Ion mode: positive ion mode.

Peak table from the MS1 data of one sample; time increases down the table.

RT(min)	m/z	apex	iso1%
14.95	576.510	2.7e1	-
14.95	646.571	2.4e1	-
14.95	540.521	2.3e1	-
14.95	167.985	1.7e1	-
14.96	580.170	4.3e1	-
14.96	484.456	2.1e1	-
14.96	642.419	2.0e1	55
14.97	182.962	5.0e1	-
14.97	355.323	3.1e1	-
14.97	553.514	1.6e1	-
14.97	643.085	1.6e1	-
14.98	1013.460	2.4e1	-
14.98	566.524	3.7e1	-
14.98	582.560	2.3e1	-
14.98	586.475	1.8e1	-
14.98	563.502	1.6e1	-
14.99	263.228	7.1e1	-
14.99	542.171	5.9e1	-
14.99	830.447	3.4e1	-
14.99	574.479	2.6e1	-
14.99	648.583	2.4e1	-
14.99	492.421	2.4e1	-
14.99	581.170	1.6e1	-
15.00	494.437	2.8e1	-
15.00	830.434	2.7e1	-
15.00	117.963	2.4e1	-
15.00	525.484	1.6e1	-
15.01	336.311	5.6e1	-
15.01	284.901	3.4e1	-
15.01	468.246	2.8e1	-
15.01	291.609	2.8e1	-
15.01	584.186	2.1e1	-
15.01	711.085	1.8e1	-
15.01	660.587	1.6e1	-
15.02	529.218	6.4e1	-
15.02	336.315	5.3e1	-
15.02	508.460	3.5e1	-
15.02	551.496	2.2e1	-
15.02	454.386	2.1e1	-
15.02	588.490	1.9e1	-
15.02	538.172	1.8e1	-
15.03	564.506	3.9e1	-
15.03	524.473	3.6e1	-
15.03	165.989	3.1e1	-
15.03	568.542	2.9e1	-
15.03	609.563	2.1e1	-
15.03	644.572	1.8e1	-
15.04	578.521	3.8e1	-
15.04	522.458	3.3e1	-
15.04	560.481	2.9e1	-
15.04	650.601	2.8e1	-
15.04	630.549	2.0e1	-
15.04	243.881	7.1e1	-
15.04	539.160	3.7e1	-
15.04	510.466	3.5e1	-
15.04	576.498	3.2e1	-
15.04	610.558	2.4e1	-
15.04	605.539	1.9e1	-
15.04	674.606	1.8e1	-
15.05	543.169	7.2e1	-
15.05	144.983	3.7e1	-
15.05	538.503	3.1e1	-
15.05	482.435	2.3e1	-
15.05	577.499	2.1e1	-
15.05	291.606	1.9e1	-
15.05	676.622	1.6e1	-
15.05	521.445	1.5e1	-
15.05	111.923	1.4e1	-
15.06	534.464	4.4e1	39
15.06	622.575	3.4e1	-
15.06	114.019	3.4e1	-
15.06	604.540	2.8e1	-
15.06	156.992	2.5e1	-
15.06	256.902	2.3e1	-
15.06	283.270	1.5e1	-
15.06	101.968	1.4e1	-
15.07	140.998	7.3e1	-
15.07	544.165	2.0e1	-
15.08	632.564	3.1e1	-
15.08	453.759	2.4e1	-
15.08	690.620	2.0e1	-
15.09	145.958	4.5e1	-
15.09	512.478	2.9e1	-
15.09	611.118	1.4e1	-
15.09	532.445	2.7e1	-
15.09	480.424	2.5e1	-
15.09	549.477	1.9e1	-
15.09	137.964	1.8e1	-
15.10	606.553	3.2e1	-
15.10	309.282	3.1e1	-
15.10	599.374	2.0e1	-
15.10	975.475	1.9e1	-
15.11	308.283	8.1e1	-
15.11	186.980	6.2e1	-
15.11	515.331	3.8e1	-
15.11	618.545	3.5e1	-
15.11	733.404	3.4e1	41
15.11	512.491	3.4e1	-
15.11	539.172	3.2e1	-
15.11	117.964	2.8e1	-
15.11	648.596	2.7e1	-
15.11	551.495	2.4e1	-
15.12	245.872	4.2e1	-
15.12	548.474	4.0e1	-
15.12	733.384	3.6e1	-
15.12	526.501	3.1e1	-
15.12	110.023	2.8e1	-
15.12	567.530	2.1e1	-
15.12	101.965	1.6e1	-
15.13	243.877	7.7e1	-
15.13	165.991	4.4e1	-
15.13	604.524	3.6e1	-
15.13	534.459	2.8e1	-
15.13	991.445	2.7e1	-
15.13	970.496	1.5e1	-
15.14	542.165	3.9e1	-
15.14	138.981	3.1e1	-
15.14	644.560	2.8e1	-
15.14	596.568	2.6e1	-
15.14	544.453	2.3e1	-
15.14	558.472	1.9e1	-
15.14	147.948	1.4e1	-
15.14	286.888	1.4e1	-
15.14	617.531	1.4e1	-
15.15	546.463	2.8e1	-
15.15	539.162	2.6e1	-
15.15	562.491	4.7e1	-
15.15	620.566	3.6e1	-
15.15	634.583	3.4e1	-
15.15	560.472	3.3e1	-
15.15	572.470	2.8e1	-
15.15	672.589	2.2e1	-
15.15	692.627	1.9e1	-
15.15	497.463	1.5e1	-
15.16	606.547	4.1e1	-
15.16	642.552	1.8e1	-
15.16	113.521	1.5e1	-
15.17	284.903	4.2e1	-
15.17	600.365	4.1e1	-
15.17	142.990	3.9e1	-
15.17	506.439	2.6e1	-
15.17	616.348	2.2e1	-
15.17	484.454	1.8e1	-
15.17	591.534	1.7e1	-
15.18	145.957	5.6e1	-
15.18	522.460	4.5e1	-
15.18	552.507	4.5e1	-
15.18	630.542	3.4e1	-
15.18	546.455	2.8e1	-
15.18	110.020	2.7e1	-
15.18	542.515	2.7e1	-
15.18	521.457	1.8e1	-
15.18	649.354	1.6e1	-
15.19	617.372	5.2e1	-
15.19	601.377	3.1e1	-
15.19	510.353	2.9e1	-
15.19	700.601	1.5e1	-
15.20	604.533	4.0e1	-
15.20	871.437	3.6e1	-
15.20	636.584	3.3e1	-
15.20	302.968	3.2e1	-
15.20	633.367	2.9e1	-
15.20	765.415	2.3e1	-
15.20	115.969	6.1e1	-
15.20	515.314	5.9e1	-
15.20	524.486	4.8e1	-
15.20	508.451	4.2e1	-
15.20	606.556	4.2e1	54
15.20	110.022	3.0e1	-
15.20	601.512	1.5e1	-
15.20	684.575	1.4e1	-
15.21	622.570	3.8e1	-
15.21	634.573	3.8e1	-
15.21	496.445	3.7e1	-
15.21	532.443	2.4e1	-
15.21	581.537	1.9e1	-
15.21	715.127	1.9e1	-
15.21	101.968	1.6e1	-
15.22	100.016	6.2e1	-
15.22	829.445	6.2e1	-
15.22	593.539	2.7e1	-
15.22	586.494	2.1e1	-
15.22	679.654	1.4e1	-
15.23	618.551	5.0e1	-
15.23	520.448	3.6e1	-
15.23	484.457	2.9e1	-
15.23	605.533	2.7e1	-
15.23	662.596	2.6e1	-
15.23	549.492	2.6e1	-
15.23	555.513	2.4e1	-
15.24	536.469	5.2e1	-
15.24	552.515	4.9e1	33
15.24	538.496	4.6e1	-
15.24	522.472	4.2e1	-
15.24	100.963	3.1e1	-
15.24	664.626	2.4e1	-
15.24	518.436	2.2e1	-
15.24	167.987	1.6e1	-
15.25	165.990	4.8e1	-
15.25	223.983	4.7e1	-
